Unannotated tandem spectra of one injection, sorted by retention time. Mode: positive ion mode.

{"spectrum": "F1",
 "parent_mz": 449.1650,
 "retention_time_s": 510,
 "mz_array": [221.0510,221.0652,283.1316,115.0800,283.1422,146.9869,315.1554,173.0539,391.2009,220.9833,243.1292,431.2704,115.0724,201.1631,449.1705,311.1266,197.9263,243.7761,349.1963,105.0375,177.0950,175.0833,279.1515,328.7914,322.1646,431.9895,222.0495,423.2229,117.9683,148.1219,245.1144,251.1022,387.1595,205.0913,335.1165,361.2637],
 "intensity_array": [10000,6460,3716,2842,1913,1572,1378,1010,990,912,912,854,815,815,815,738,699,699,699,679,679,641,641,641,621,582,563,544,524,524,524,524,485,466,466,466]}

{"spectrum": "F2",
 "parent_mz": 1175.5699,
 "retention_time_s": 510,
 "mz_array": [887.4023,779.3915,1159.4260,599.2621,599.2802,901.4288,1013.8744,886.3972,1105.2094,760.3994,888.4214,1172.1426,910.3719,809.8584,909.4719,910.2144,801.1965,1027.3629,860.7739,1060.4999,789.6462,856.2550,1035.5671,1087.8617,1123.9419,1131.2494,1131.3813,1169.5687,586.3042,1010.4658,311.1308,636.3223,786.7607,937.8932,1161.9496],
 "intensity_array": [10000,4695,4318,4006,3945,3379,2568,1878,1878,1628,1628,1628,1565,1502,1502,1502,1440,1377,1314,1314,1252,1252,1252,1252,1252,1252,1252,1252,1190,1190,1127,1127,1127,1127,1127]}

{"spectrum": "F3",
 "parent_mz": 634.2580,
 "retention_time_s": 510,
 "mz_array": [593.2581,425.0531,517.2953,254.0633,595.7612,425.0628,369.0303,256.8738,629.5992,485.1747,502.2416,369.0136,229.0602,626.7535,517.2305,207.0581,306.9283,594.7985,363.1207,426.0728,457.2692,470.3120,491.2941,575.3097,578.3125,171.1011,231.0845,553.2511,89.0576,166.1410,209.1312,229.0375,259.1561,341.2065,396.1407,509.2321],
 "intensity_array": [10000,4995,3145,2817,2771,2303,2207,1925,1783,1597,1597,1409,1361,1315,1267,1221,1221,1221,1174,1174,1174,1174,1174,1174,1127,1033,1033,1033,986,986,986,986,986,986,986,986]}

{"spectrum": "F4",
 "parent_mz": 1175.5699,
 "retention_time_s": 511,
 "mz_array": [599.2583,600.2739,599.2404,887.4037,308.2090,867.4102,626.2407,888.3904,599.2814,1035.0671,1144.1718,992.6040,541.1162,1157.5745,351.2152,591.2405,770.1908,940.8677,1054.6948,1139.4875,620.6176,884.3671,887.4667,1155.1558,592.1853,887.3735,1140.4651,1157.8925],
 "intensity_array": [10000,7953,7086,4446,4096,3860,3393,3276,3160,3160,3042,2925,2457,2457,2340,2340,2340,2340,2340,2340,2223,2223,2223,2223,2107,2107,2107,2107]}

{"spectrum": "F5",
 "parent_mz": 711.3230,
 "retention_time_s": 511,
 "mz_array": [423.1969,423.2143,424.1989,424.2214,337.1073,429.1997,425.2253,311.1216,180.1460,540.8072,357.0193,637.3991,677.0628,242.1431,236.9420,695.1866,537.2687,567.2803,149.1414,100.1094,178.1223,262.1359,694.3501,221.1317,399.0535,421.1436,589.9749,629.2753,639.2544,236.1710,416.1133,417.0341,423.1694,257.1432,690.8189,286.1132],
 "intensity_array": [10000,4309,1871,749,695,586,572,531,450,409,395,395,381,368,354,354,327,327,313,300,300,300,300,286,286,286,286,286,286,272,272,272,269,259,259,245]}

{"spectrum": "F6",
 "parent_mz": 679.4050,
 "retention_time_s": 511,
 "mz_array": [326.2598,607.3195,453.1236,616.3629,598.2154,368.1162,393.1630,413.4979,522.5508,136.9182,411.7713,521.2205,449.3195,411.3217,640.2453,325.2713,429.0566,579.2773,598.2551,546.2830,190.0092,623.2267,235.1666,533.3389,597.3563,639.3130,663.2013,117.0545,292.1648,481.2848,520.2218,597.2659,612.0996,672.9542,355.1815,432.0560],
 "intensity_array": [10000,4099,4017,3853,3068,3034,2870,2623,2541,2295,2295,2295,2131,2049,2049,1967,1967,1967,1967,1886,1804,1804,1722,1722,1722,1722,1722,1640,1640,1640,1640,1640,1640,1640,1558,1558]}

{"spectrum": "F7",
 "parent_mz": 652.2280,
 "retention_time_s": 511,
 "mz_array": [599.3058,256.1699,451.2276,554.3344,365.1297,413.2491,311.1359,445.1251,282.9044,385.1838,644.8530,241.1131,416.4093,610.8138,617.4183,608.2603,470.2536,592.1324,300.1425,412.2430,501.1669,459.9172,552.9969,129.1054,207.0612,261.1285,311.1206,327.2491,387.1897,219.0994,263.1285,365.1517,366.2566,472.1672,593.2648,600.3095],
 "intensity_array": [10000,9827,8981,6777,6268,6098,5762,5762,5592,5592,5592,4743,4743,4743,4743,4574,4404,4404,4068,4068,4068,3898,3898,3728,3559,3559,3559,3559,3559,3389,3389,3389,3389,3389,3389,3389]}

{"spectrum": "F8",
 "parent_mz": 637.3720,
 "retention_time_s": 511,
 "mz_array": [637.3658,333.2415,537.2884,384.8437,443.7145,149.0276,609.8155,597.1664,233.1234,449.1591,210.1512,361.1632,117.0890,410.2539,298.2086,413.1884,455.5547,293.1482,555.2640,241.0834,395.1572,591.2542,284.1221,485.1910,575.3210,629.8367,285.1443,350.2318,425.0720,473.3228,522.4259,169.0546,411.1269,461.0060,579.2764,597.3446],
 "intensity_array": [10000,4995,3841,3745,3650,3553,3553,3457,3265,3265,2881,2881,2786,2688,2593,2498,2498,2400,2400,2305,2305,2305,2208,2208,2208,2208,2113,2113,2113,2113,2113,2017,2017,2017,2017,2017]}

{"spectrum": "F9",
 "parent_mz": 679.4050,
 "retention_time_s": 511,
 "mz_array": [366.1748,639.2798,602.1194,622.6558,392.3210,169.0952,155.0099,645.3281,260.8682,530.2875,323.1958,470.0225,593.2506,581.4662,311.1384,555.3007,433.0719,621.3266,135.0799,259.1423,376.1016,170.0830,431.3389,452.9587,572.1812,639.3305,663.3173,169.1969,365.1234,423.0808,423.9156,429.0621,467.1546,514.3210,535.8297,596.7656],
 "intensity_array": [10000,8589,8282,7654,7343,6718,5154,5154,4686,4686,4375,4375,4375,3904,3750,3750,3593,3593,3436,3436,3436,3280,3280,3280,3280,3280,3280,3125,3125,3125,3125,3125,3125,3125,3125,3125]}

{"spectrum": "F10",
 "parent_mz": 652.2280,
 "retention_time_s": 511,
 "mz_array": [311.1268,509.7705,576.2214,303.2016,609.8167,610.2072,254.2026,292.1252,311.1433,449.2807,305.1072,345.2114,552.0771,390.9703,337.6717,603.1296,143.0961,262.8869,365.2365,369.1807,486.5100,645.2844,367.0365,367.2168,381.1508,480.1924,535.3154,549.1615,563.7961,311.2133,364.2148,461.2696,508.2765,622.3181],
 "intensity_array": [10000,9558,6665,5216,5069,4926,4779,4637,4347,4347,4057,4057,4057,3912,3622,3622,3477,3477,3477,3477,3477,3333,3188,3188,3188,3188,3188,3188,3188,3043,3043,3043,3043,3043]}

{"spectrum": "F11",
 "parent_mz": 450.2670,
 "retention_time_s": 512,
 "mz_array": [182.1211,182.1312,124.0843,105.0733,251.1717,283.1387,251.1882,108.0976,200.1391,179.0448,100.0383,153.0960,184.0773,144.9819,328.9603,131.0671,205.1166,301.1956,169.0908,173.1291,321.2398,293.1981,297.1725,409.3093,105.0299,141.0366,311.0977,368.1610,368.1047,98.0976,292.2295,369.1493,409.1421,181.1182,186.0526,353.1330],
 "intensity_array": [10000,4282,2235,1812,1691,1661,1600,1570,1570,1359,1268,1208,1118,1087,1027,997,906,906,845,845,845,815,815,815,785,785,785,785,755,724,724,724,724,695,695,695]}

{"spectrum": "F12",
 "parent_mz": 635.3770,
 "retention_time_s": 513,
 "mz_array": [416.0887,400.1804,426.7838,358.2503,437.1937,434.1940,595.3365,600.2693,185.1281,426.2524,618.2399,237.1423,430.8991,434.2509,595.2771,149.0340,483.8353,590.2780,133.0904,257.8726,295.1631,572.2026,177.1203,350.1558,395.2072,418.2153,440.6636,555.3022,321.0581,467.3193,512.2305,345.3865,347.1988,553.3641,618.3569],
 "intensity_array": [10000,9406,9406,8428,7450,6467,6271,5489,5293,5096,5096,4899,4899,4703,4703,4509,4509,4509,4312,4312,4312,4312,4116,4116,4116,4116,4116,4116,3921,3921,3921,3725,3725,3725,3725]}

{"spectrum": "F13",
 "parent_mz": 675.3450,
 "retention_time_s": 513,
 "mz_array": [593.2468,675.3376,489.7034,634.2856,227.1386,431.0663,637.2214,232.0995,436.7983,349.1589,448.7581,203.1384,629.2990,445.2730,311.1266,574.7641,646.8516,149.0527,388.3438,627.2591,388.2129,535.2782,615.2405,453.2344,455.1441,574.1321,588.7863,595.2513,657.3517,256.8606,295.1435,421.0913,481.3521,619.2885,625.0224,640.2775],
 "intensity_array": [10000,5825,4080,3711,3345,2338,2245,1787,1787,1512,1512,1329,1329,1283,1191,1146,1146,1100,1100,1100,1054,1054,1054,963,963,963,963,963,963,917,917,917,917,917,917,917]}

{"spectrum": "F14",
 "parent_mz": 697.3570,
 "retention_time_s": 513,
 "mz_array": [616.2795,429.1904,534.2213,140.0753,256.1054,528.2478,302.1771,412.2389,444.1756,409.2290,689.2957,303.2020,453.7177,632.3190,500.2889,599.2618,309.1741,492.6829,520.3979,656.3362,120.9581,525.1832,531.2680,625.1544,258.8949,391.7360,473.3409,615.2168,657.2625,166.1247,209.0576,261.1599,363.0700,364.1191,367.1953,401.2042],
 "intensity_array": [10000,6181,6181,5957,5732,3822,3259,3147,3147,3034,3034,2922,2922,2922,2810,2810,2697,2697,2697,2697,2473,2473,2473,2473,2361,2361,2361,2361,2361,2248,2248,2248,2248,2248,2248,2248]}

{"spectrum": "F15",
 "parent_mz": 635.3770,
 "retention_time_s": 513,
 "mz_array": [468.3531,564.3184,330.7128,407.3341,609.3089,606.7113,344.6607,391.1739,572.1094,395.1178,149.0185,348.0410,413.1412,491.3260,288.9194,319.2479,347.2052,468.7569,576.3610,595.2384,456.1745,630.6388,260.1232,353.2228,403.1648,410.2205,548.1544,205.0792,235.0367,342.1310,463.7417,465.3611,519.3118,590.3182,238.1566,332.2512],
 "intensity_array": [10000,9390,7553,7553,7553,7146,5511,5511,5511,5309,5103,5103,5103,5103,4901,4901,4901,4901,4901,4901,4489,4489,4287,4287,4287,4287,4287,4082,4082,4082,4082,4082,4082,4082,3878,3878]}

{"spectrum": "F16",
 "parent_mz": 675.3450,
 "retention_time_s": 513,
 "mz_array": [593.2546,425.0633,324.2094,83.0525,634.2463,594.2596,580.1609,512.1396,586.0538,207.0703,542.3817,335.1870,577.2355,557.8461,132.0451,606.3110,383.2008,394.0572,256.8752,335.2128,489.0265,547.4149,241.1441,407.1956,644.8839,140.0646,410.1997,411.2528,219.9722,380.8129,390.2224,444.3229,454.2638,555.2537,576.2763,483.1486],
 "intensity_array": [10000,2935,1726,1468,1439,1295,1151,1093,1064,949,949,921,921,892,863,863,777,777,748,719,719,719,691,691,691,662,662,662,633,633,633,633,633,633,633,604]}

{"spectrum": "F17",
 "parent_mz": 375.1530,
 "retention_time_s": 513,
 "mz_array": [105.0355,283.1346,173.0693,175.0405,255.1408,173.0579,209.1360,200.2039,77.0381,177.0890,335.1638,237.1290,205.0912,260.1319,260.1756,135.0775,233.1237,240.2666,205.0812,208.1340,109.0658,197.1052,329.2510,284.1317,338.0267,121.0976,297.1485,123.1153,176.0495,199.1210,256.1446,293.1117,106.0373,263.1837,335.2358,110.1024],
 "intensity_array": [10000,8398,3030,2913,1680,1543,1281,1080,1000,1000,1000,960,882,860,840,820,800,760,740,720,700,700,680,660,660,620,620,560,540,540,540,540,520,500,480,460]}

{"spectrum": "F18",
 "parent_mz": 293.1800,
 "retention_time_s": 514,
 "mz_array": [85.0352,279.2003,92.0567,138.0033,276.1021,95.0861,197.1183,95.0425,113.9920,212.0839,93.0767,208.1142,173.1339,121.1063,99.0818,111.0381,210.1328,109.0996,194.0978,281.0714,114.0906,139.1125,222.0545,250.1696,72.9748,113.9685,214.1673,261.0766,275.2127,129.0619,163.0390,169.0679,222.2155,250.1526,252.7130,276.0884],
 "intensity_array": [10000,9284,8392,8216,8034,7682,7682,6966,5358,5179,5000,5000,4821,4642,4466,4466,4466,4287,4108,4108,3929,3929,3929,3929,3750,3750,3750,3750,3750,3571,3571,3571,3571,3571,3571,3571]}

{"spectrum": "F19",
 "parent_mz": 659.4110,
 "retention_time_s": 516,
 "mz_array": [343.2264,344.2321,339.1906,343.1313,343.1436,477.0911,525.3528,323.1287,103.0803,263.0802,312.1454,588.3497,251.9743,291.2238,344.1450,125.0953,641.2200,573.2562,619.2772,353.1513,355.1680,505.0506,572.9090,624.2558,577.8251,650.1042,230.9892,359.2649,528.9022,417.4833,469.1578,508.2974,560.1092,578.2535,622.9739,630.8959],
 "intensity_array": [10000,3088,1528,1404,767,590,590,538,521,521,503,503,486,486,468,451,451,434,434,416,416,416,399,399,382,382,364,364,364,347,347,347,347,347,347,347]}

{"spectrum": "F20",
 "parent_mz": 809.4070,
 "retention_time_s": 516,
 "mz_array": [803.7295,544.5068,581.2536,617.9819,775.3894,620.9694,153.0470,430.1846,588.0633,670.0904,415.0942,442.1334,618.6453,659.4024,410.2389,639.6744,783.3036,792.4050,249.1485,727.2687,356.0366,562.9574,679.3745,770.0076],
 "intensity_array": [10000,4698,3371,3130,3130,3010,2890,2890,2890,2890,2769,2769,2528,2528,2409,2409,2409,2409,2289,2289,2168,2168,2168,2168]}

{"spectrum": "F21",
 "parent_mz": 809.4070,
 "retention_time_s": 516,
 "mz_array": [809.4086,509.2499,767.6110,774.4799,554.7753,512.0545,502.1648,644.2482,558.2734,436.1760,539.8462,555.2051,598.8702,640.8157,707.7612,727.3664,306.1534,430.1826,645.9416,703.6727,768.1389,792.3208,343.2478,407.2340,190.1221,279.2273,639.3192,647.8609,792.4558,291.1662,558.2988,690.2919,773.5073,792.4340,330.3382,447.2275],
 "intensity_array": [10000,1357,1007,788,766,701,657,591,547,526,526,526,526,526,526,526,504,504,504,504,504,482,460,460,438,438,438,438,438,416,416,416,416,416,394,394]}

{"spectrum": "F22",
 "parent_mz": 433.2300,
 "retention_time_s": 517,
 "mz_array": [313.1505,375.2213,98.9946,392.2533,416.2854,298.2184,284.1489,123.0464,228.1859,299.1411,304.0300,374.2253,393.2375,350.2071,221.0374,281.2167,289.8492,373.2223,377.1940,215.0915,335.2360,351.2477,99.0786,308.1814,207.1029,232.1469,283.1822,364.9774,394.1301,135.0822,389.2505,239.1251,328.8485,415.2050,416.2253,139.1292],
 "intensity_array": [10000,9777,8863,8640,8640,8187,7727,7273,7050,7050,7050,7050,6820,6593,6137,6137,6137,6137,6137,5910,5910,5910,5683,5683,5457,5457,5457,5457,5457,5230,5230,5000,5000,5000,5000,4773]}

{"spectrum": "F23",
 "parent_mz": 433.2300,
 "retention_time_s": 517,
 "mz_array": [98.9856,333.1827,208.9595,173.9385,346.2143,148.0769,270.2416,293.1369,138.0951,317.0793,271.1115,213.0997,346.1802,227.1154,392.1541,211.1147,212.2418,223.1733,235.0929,278.0586,194.0835,247.0449,371.1626,215.7496,375.1725,226.1310,255.0652,350.9629,357.2073,220.0080,253.1089,312.1320,345.2438,359.1789,360.2747,403.1937],
 "intensity_array": [10000,3196,3022,2906,2266,1976,1744,1744,1686,1686,1628,1570,1511,1453,1453,1395,1395,1395,1395,1395,1337,1337,1337,1279,1279,1220,1220,1220,1220,1162,1162,1162,1162,1162,1162,1162]}

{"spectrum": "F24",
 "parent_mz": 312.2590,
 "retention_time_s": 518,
 "mz_array": [111.0832,151.1176,135.0807,294.2803,121.0992,160.0983,231.8930,239.1873,121.0804,151.0553,272.2035,95.0871,207.1220,165.0397,100.1116,123.1149,279.2426,283.2145,194.1049,194.1163,85.0303,210.0732,266.1647,71.0847,82.0702,119.0836,205.1158,294.2882,135.1219,173.1241,223.0934,252.2650,116.0728,224.9124,230.0807,240.1633],
 "intensity_array": [10000,8716,8004,6566,6142,5286,5286,5144,4714,4714,4714,4477,4429,4143,4098,3858,3858,3716,3431,3431,3286,3286,3286,3143,3143,3143,3143,3092,3001,3001,3001,3001,2858,2858,2858,2858]}

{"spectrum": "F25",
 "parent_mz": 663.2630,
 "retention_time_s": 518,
 "mz_array": [343.1324,344.1400,600.6738,344.1253,565.2512,435.3043,229.0618,531.2760,459.6986,498.7494,618.3800,645.3331,267.1245,605.3231,618.3157,621.2772,456.2948,601.3039,654.8371,237.0694,479.1541,141.1087,207.0632,469.3315,581.1986,229.1866,350.3740,358.1436,384.1258,533.2375,618.1136],
 "intensity_array": [10000,1737,1150,1090,818,780,741,741,663,663,643,604,585,565,507,507,487,487,468,429,429,409,409,409,409,390,390,390,390,390,390]}

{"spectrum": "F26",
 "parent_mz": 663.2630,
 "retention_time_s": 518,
 "mz_array": [343.1345,663.2607,626.4700,344.1379,504.2673,581.2917,521.8068,380.2476,628.4197,618.3141,188.1012,563.2417,363.1358,324.1939,387.2017,261.1450,366.2441,582.3271,357.1919,444.2685,502.7105,505.3747,564.3157,628.1058,171.1354,178.1670,254.8511,507.5730,537.0585,228.1229,276.1571,303.0502,469.1424,526.3220,565.1940],
 "intensity_array": [10000,7319,1423,1085,1085,1039,1017,927,927,768,745,700,632,587,542,520,520,520,475,475,475,475,475,475,452,452,452,452,452,429,429,429,429,429,429]}

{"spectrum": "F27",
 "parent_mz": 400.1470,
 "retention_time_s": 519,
 "mz_array": [207.0668,149.0254,208.0724,324.1236,360.2544,343.1280,339.1555,208.0817,121.0247,193.2189,257.1635,325.1757,208.0614,181.1315,359.2337,324.1146,382.3411,148.0409,121.0432,133.1036,342.0733,272.1089,283.1768,121.0359,150.0238,365.1499,180.1780],
 "intensity_array": [10000,8813,942,743,699,633,483,422,391,391,366,350,326,291,283,265,258,250,233,233,233,225,225,217,217,217,208]}

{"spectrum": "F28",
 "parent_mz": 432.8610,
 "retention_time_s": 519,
 "mz_array": [98.9857,158.9243,393.1213,267.1790,391.2462,306.1696,329.1772,105.0747,179.1082,395.2240,371.1778,292.1480,295.0988,343.1763,375.2033,261.3156,369.2654,373.2324,350.1996,283.2624,392.2999,193.1412,202.0302,310.8718,348.0570,99.0832,169.0989,208.0574,301.1075,392.2842,395.8366,249.1738,263.1607,266.9069,285.2285,341.2882],
 "intensity_array": [10000,1222,1222,1097,898,823,823,723,723,723,698,673,673,673,673,648,648,648,623,598,598,573,573,573,573,524,524,524,524,524,524,499,499,499,499,499]}

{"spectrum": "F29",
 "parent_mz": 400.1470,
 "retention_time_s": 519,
 "mz_array": [207.0643,149.0297,149.0226,303.1700,150.0297,120.0974,324.1195,359.2271,221.1255,232.0685,260.1061,324.1650,359.1774,134.0844,101.0482,382.3335,323.1810,173.1153,280.0721,121.0354,110.0935,260.0473,100.0426,165.0747,260.1499,189.0915,198.0335,238.0897,118.8539,215.0668,302.1435,319.1888,360.1361,249.1166,327.1949,210.1482],
 "intensity_array": [10000,7603,3989,1749,1207,823,823,609,557,553,497,485,463,417,406,406,395,384,384,372,316,305,293,293,293,282,282,282,271,271,271,271,271,248,248,237]}

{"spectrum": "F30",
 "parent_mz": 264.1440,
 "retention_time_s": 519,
 "mz_array": [221.1242,249.0713,249.1501,235.1420,149.0312,209.0489,234.1297,249.1647,186.0625,236.1213,187.1218,82.0721,176.0618,194.0693,208.1175,93.0722,222.1430,106.0637,107.0135,139.0573,135.0846,147.0971,180.0781,163.0524,183.0322,208.1066,248.1527,203.9874,205.2002,223.9733,207.1250,259.2045,121.0209,161.0443,177.0269,207.0386],
 "intensity_array": [10000,8489,6932,5563,4394,4394,4198,4099,3807,3512,2927,2734,2636,2636,2636,2440,2440,2343,2343,2343,2245,2147,2147,2049,2049,2049,2049,1952,1952,1952,1854,1854,1756,1756,1756,1756]}

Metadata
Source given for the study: cover crops
Preparation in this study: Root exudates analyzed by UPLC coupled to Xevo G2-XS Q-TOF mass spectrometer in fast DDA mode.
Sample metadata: material: root exudate
Study: CoverCrop RootExudates LCMS/MS DDA
